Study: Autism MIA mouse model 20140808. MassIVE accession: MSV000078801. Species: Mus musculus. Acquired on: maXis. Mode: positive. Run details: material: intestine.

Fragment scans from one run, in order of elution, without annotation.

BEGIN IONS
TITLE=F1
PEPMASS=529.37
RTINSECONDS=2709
149.13 12
174.26 9
235.13 11
238.14 12
245.08 9
263.03 9
297.08 11
327.22 22
353.25 10
391.17 9
395.89 13
397.12 10
461.24 10
463.21 30
467.13 10
499.37 10
525.82 14
526.32 15
526.83 17
527.39 9
529.22 11
529.37 100
END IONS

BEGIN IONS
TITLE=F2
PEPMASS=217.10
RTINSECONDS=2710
146.98 23
164.99 24
167.09 15
214.90 12
217.11 100
END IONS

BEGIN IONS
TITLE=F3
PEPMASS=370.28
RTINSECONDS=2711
131.05 22
140.96 41
141.08 32
141.45 17
216.73 41
223.96 36
257.19 41
264.26 35
282.26 38
283.28 43
301.20 28
313.11 28
353.31 32
355.23 7
367.31 25
367.42 34
367.75 23
368.43 100
370.28 40
370.35 52
370.38 32
370.61 13
END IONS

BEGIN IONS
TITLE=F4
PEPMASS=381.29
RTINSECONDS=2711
128.25 12
132.51 33
242.92 22
243.94 26
244.92 25
260.72 28
263.14 29
305.49 18
311.13 26
331.80 28
358.56 25
361.24 28
364.97 12
365.91 12
379.20 28
379.25 30
379.34 35
379.41 16
381.16 18
381.23 15
381.30 100
381.35 27
END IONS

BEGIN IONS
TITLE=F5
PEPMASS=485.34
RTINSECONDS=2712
56.97 18
71.14 21
161.13 20
167.12 19
270.24 19
337.17 22
351.20 24
353.27 18
353.27 26
400.14 24
405.03 24
419.32 26
421.31 24
439.12 28
453.23 30
482.28 31
482.80 32
482.99 24
485.11 20
485.18 23
485.35 100
485.44 23
END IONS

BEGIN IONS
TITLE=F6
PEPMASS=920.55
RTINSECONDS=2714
198.97 54
226.96 43
277.19 46
338.96 44
362.93 82
451.30 45
554.01 49
564.41 48
583.90 42
669.52 51
670.49 63
671.50 45
738.81 47
784.61 43
826.04 62
852.56 47
888.73 45
915.67 56
916.43 48
918.64 100
920.55 66
920.71 51
END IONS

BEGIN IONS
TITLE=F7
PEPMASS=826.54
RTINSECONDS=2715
49.55 14
83.37 15
146.98 36
184.07 69
184.11 26
351.25 15
363.20 17
392.30 17
430.90 15
469.34 15
498.30 14
498.93 18
518.25 14
643.47 27
644.46 28
692.53 25
767.47 29
823.56 15
824.56 42
826.17 16
826.54 100
826.66 29
END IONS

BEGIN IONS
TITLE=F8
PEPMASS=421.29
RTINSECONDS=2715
80.40 27
119.08 17
130.00 24
149.02 22
226.97 21
227.03 21
245.19 33
266.16 34
296.78 27
315.19 20
341.28 14
348.22 16
353.24 100
353.30 18
354.26 16
355.25 26
363.26 24
381.31 15
419.27 21
421.05 20
421.23 27
421.30 17
END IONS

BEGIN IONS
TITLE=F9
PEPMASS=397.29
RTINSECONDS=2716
116.06 39
184.10 39
194.61 47
249.11 48
256.15 45
262.26 42
265.86 32
272.21 36
300.37 31
311.30 47
327.21 46
327.99 36
328.22 36
335.27 48
362.28 33
372.81 42
382.36 32
395.20 34
395.31 37
397.30 100
397.33 58
397.47 34
END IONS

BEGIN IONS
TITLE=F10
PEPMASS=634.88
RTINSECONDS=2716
146.13 41
158.96 61
181.93 31
226.96 78
253.16 34
266.28 33
294.94 39
325.21 34
353.25 42
355.32 35
362.93 100
430.91 43
470.29 43
491.57 31
498.90 81
503.47 34
565.67 31
569.35 40
575.13 38
608.87 37
631.48 33
632.49 51
END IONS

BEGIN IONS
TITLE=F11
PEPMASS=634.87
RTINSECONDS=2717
72.12 27
125.13 32
152.08 27
158.97 41
162.05 22
226.95 100
251.18 28
279.06 27
327.25 26
362.93 70
430.92 27
465.84 23
475.40 34
496.85 27
499.92 26
565.46 23
574.51 25
632.46 68
632.92 29
633.15 46
633.36 22
635.16 24
END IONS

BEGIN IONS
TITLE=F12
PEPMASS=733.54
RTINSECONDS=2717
184.09 25
199.01 20
226.94 28
338.52 25
339.29 23
362.97 20
396.22 22
479.35 20
550.56 23
651.94 24
663.49 22
665.51 30
665.53 29
666.15 20
666.59 22
668.60 30
669.59 26
730.58 22
730.81 26
731.51 24
733.48 26
733.53 100
END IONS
